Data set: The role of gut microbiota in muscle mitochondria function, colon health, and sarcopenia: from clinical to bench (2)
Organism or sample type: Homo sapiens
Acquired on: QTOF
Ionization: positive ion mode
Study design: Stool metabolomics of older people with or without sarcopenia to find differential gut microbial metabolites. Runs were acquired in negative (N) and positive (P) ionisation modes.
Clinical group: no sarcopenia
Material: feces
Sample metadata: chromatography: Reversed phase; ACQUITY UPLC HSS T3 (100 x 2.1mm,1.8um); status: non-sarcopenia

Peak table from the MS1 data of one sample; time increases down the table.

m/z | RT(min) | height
277.178 | 6.92 | 4.3e2
319.190 | 6.92 | 4.0e2
281.172 | 6.93 | 2.6e2
347.182 | 6.94 | 3.6e2
255.195 | 6.95 | 4.2e2
207.159 | 6.97 | 3.4e2
243.101 | 6.98 | 5.1e2
365.194 | 6.99 | 3.1e2
80.948 | 7.00 | 3.0e2
253.216 | 7.01 | 6.6e2
186.119 | 7.05 | 3.1e2
80.948 | 7.08 | 2.5e2
298.274 | 7.09 | 3.5e2
237.185 | 7.10 | 3.2e2
311.221 | 7.11 | 5.3e2
369.224 | 7.11 | 4.9e2
353.230 | 7.12 | 3.2e2
286.238 | 7.13 | 3.4e2
364.269 | 7.13 | 3.2e2
346.258 | 7.14 | 8.5e2
619.343 | 7.14 | 4.8e2
263.162 | 7.18 | 3.3e2
195.137 | 7.20 | 3.9e2
318.300 | 7.23 | 4.3e2
187.065 | 7.25 | 2.8e2
186.118 | 7.26 | 3.3e2
250.178 | 7.26 | 2.9e2
240.196 | 7.28 | 3.7e2
347.182 | 7.28 | 2.8e2
130.159 | 7.29 | 3.9e2
208.170 | 7.29 | 8.9e2
305.173 | 7.29 | 3.0e2
460.269 | 7.35 | 4.0e2
119.086 | 7.36 | 9.5e2
337.235 | 7.37 | 4.4e2
297.242 | 7.38 | 3.8e2
186.119 | 7.41 | 3.7e2
329.005 | 7.42 | 4.0e2
327.007 | 7.43 | 3.5e2
309.204 | 7.44 | 7.3e2
319.225 | 7.46 | 2.7e2
81.070 | 7.47 | 4.0e2
229.141 | 7.48 | 3.6e2
321.239 | 7.48 | 4.4e2
581.238 | 7.49 | 4.3e2
286.238 | 7.50 | 3.7e2
251.201 | 7.52 | 5.7e2
281.247 | 7.52 | 5.5e2
282.279 | 7.54 | 4.7e2
261.102 | 7.55 | 2.9e2
789.465 | 7.57 | 5.0e2
407.301 | 7.58 | 9.4e2
434.311 | 7.58 | 5.6e2
335.219 | 7.63 | 6.7e2
351.214 | 7.63 | 7.7e2
309.204 | 7.63 | 6.5e2
517.348 | 7.63 | 3.2e2
369.224 | 7.64 | 3.2e2
349.198 | 7.64 | 3.0e2
295.227 | 7.65 | 6.9e2
297.242 | 7.65 | 4.5e2
311.221 | 7.65 | 4.3e2
286.238 | 7.65 | 2.9e2
346.258 | 7.66 | 5.3e2
303.309 | 7.67 | 3.5e2
515.273 | 7.71 | 2.5e2
107.086 | 7.72 | 7.5e2
295.117 | 7.72 | 6.7e2
397.200 | 7.73 | 5.0e2
846.439 | 7.73 | 4.5e2
867.368 | 7.73 | 4.0e2
77.039 | 7.73 | 3.7e2
447.257 | 7.73 | 3.3e2
207.158 | 7.75 | 2.5e2
377.072 | 7.78 | 7.3e2
328.248 | 7.78 | 6.1e2
89.060 | 7.78 | 2.9e2
332.280 | 7.79 | 2.3e2
295.226 | 7.82 | 5.3e2
251.201 | 7.83 | 6.2e2
309.204 | 7.83 | 6.2e2
304.300 | 7.88 | 4.4e2
89.060 | 7.89 | 3.3e2
346.258 | 7.92 | 4.0e2
207.158 | 7.92 | 2.6e2
119.085 | 7.95 | 5.6e2
453.167 | 7.96 | 7.5e2
349.198 | 7.97 | 2.9e2
335.219 | 7.98 | 8.4e2
440.277 | 7.99 | 8.8e2
89.060 | 7.99 | 3.5e2
207.159 | 7.99 | 3.4e2
462.259 | 7.99 | 3.4e2
339.252 | 8.05 | 3.7e2
332.279 | 8.06 | 3.2e2
311.221 | 8.07 | 3.9e2
261.101 | 8.07 | 2.6e2
262.981 | 8.08 | 9.0e2
119.085 | 8.09 | 5.2e2
453.166 | 8.10 | 8.0e2
82.998 | 8.11 | 2.8e2
240.987 | 8.12 | 4.5e2
462.259 | 8.15 | 3.3e2
349.198 | 8.16 | 2.9e2
526.431 | 8.18 | 2.6e2
207.159 | 8.20 | 3.3e2
229.141 | 8.22 | 3.8e2
320.228 | 8.24 | 3.7e2
80.948 | 8.25 | 4.2e2
337.235 | 8.26 | 9.4e2
470.326 | 8.26 | 4.1e2
286.311 | 8.27 | 2.9e2
892.549 | 8.29 | 8.4e2
415.281 | 8.30 | 9.3e2
500.258 | 8.30 | 7.0e2
865.529 | 8.30 | 3.9e2
410.325 | 8.30 | 3.9e2
311.221 | 8.31 | 4.5e2
81.070 | 8.32 | 3.6e2
95.085 | 8.32 | 3.0e2
408.311 | 8.33 | 7.4e2
852.622 | 8.34 | 6.8e2
413.266 | 8.34 | 4.8e2
482.316 | 8.34 | 2.9e2
339.251 | 8.35 | 6.9e2
441.336 | 8.35 | 5.0e2
314.269 | 8.37 | 9.5e2
459.345 | 8.39 | 3.9e2
515.334 | 8.39 | 3.8e2
332.279 | 8.40 | 4.1e2
517.348 | 8.42 | 4.5e2
289.140 | 8.42 | 4.9e2
349.199 | 8.42 | 2.6e2
149.060 | 8.43 | 3.3e2
298.246 | 8.45 | 4.5e2
240.988 | 8.46 | 3.2e2
158.997 | 8.48 | 3.3e2
89.060 | 8.49 | 3.7e2
262.981 | 8.50 | 7.2e2
414.236 | 8.50 | 5.9e2
82.998 | 8.50 | 2.6e2
400.378 | 8.51 | 3.3e2
437.193 | 8.52 | 7.8e2
415.211 | 8.52 | 6.4e2
311.222 | 8.52 | 2.9e2
186.118 | 8.53 | 2.7e2
338.968 | 8.54 | 4.4e2
240.987 | 8.58 | 3.3e2
158.964 | 8.58 | 3.1e2
158.997 | 8.61 | 3.0e2
291.193 | 8.61 | 4.0e2
328.249 | 8.61 | 3.2e2
570.914 | 8.63 | 2.8e2
320.228 | 8.64 | 4.1e2
475.341 | 8.64 | 3.6e2
445.330 | 8.65 | 5.2e2
295.226 | 8.68 | 3.1e2
476.274 | 8.69 | 9.2e2
298.246 | 8.70 | 3.3e2
501.354 | 8.71 | 6.6e2
229.141 | 8.73 | 4.0e2
158.997 | 8.74 | 2.8e2
158.964 | 8.76 | 3.2e2
157.974 | 8.81 | 6.1e2
443.351 | 8.87 | 5.9e2
295.226 | 8.87 | 3.3e2
240.987 | 8.87 | 2.5e2
425.341 | 8.91 | 5.2e2
397.328 | 8.91 | 2.6e2
186.119 | 8.96 | 2.9e2
455.351 | 8.96 | 9.5e2
495.343 | 8.97 | 6.2e2
207.159 | 8.97 | 3.4e2
332.280 | 8.97 | 3.1e2
529.889 | 8.98 | 5.4e2
570.915 | 9.00 | 3.0e2
367.284 | 9.01 | 2.8e2
295.227 | 9.03 | 3.7e2
457.277 | 9.06 | 4.9e2
159.116 | 9.07 | 6.0e2
452.322 | 9.07 | 5.3e2
79.055 | 9.07 | 2.8e2
618.427 | 9.08 | 7.6e2
201.164 | 9.08 | 6.5e2
143.086 | 9.08 | 4.8e2
81.070 | 9.08 | 3.0e2
450.320 | 9.09 | 8.4e2
463.316 | 9.09 | 7.9e2
325.177 | 9.09 | 4.1e2
436.305 | 9.10 | 3.8e2
277.215 | 9.15 | 4.4e2
223.169 | 9.15 | 3.1e2
526.431 | 9.15 | 3.0e2
186.119 | 9.15 | 3.0e2
207.158 | 9.16 | 3.0e2
293.210 | 9.19 | 2.9e2
333.203 | 9.20 | 4.4e2
320.228 | 9.20 | 3.4e2
89.060 | 9.20 | 3.0e2
337.235 | 9.21 | 7.4e2
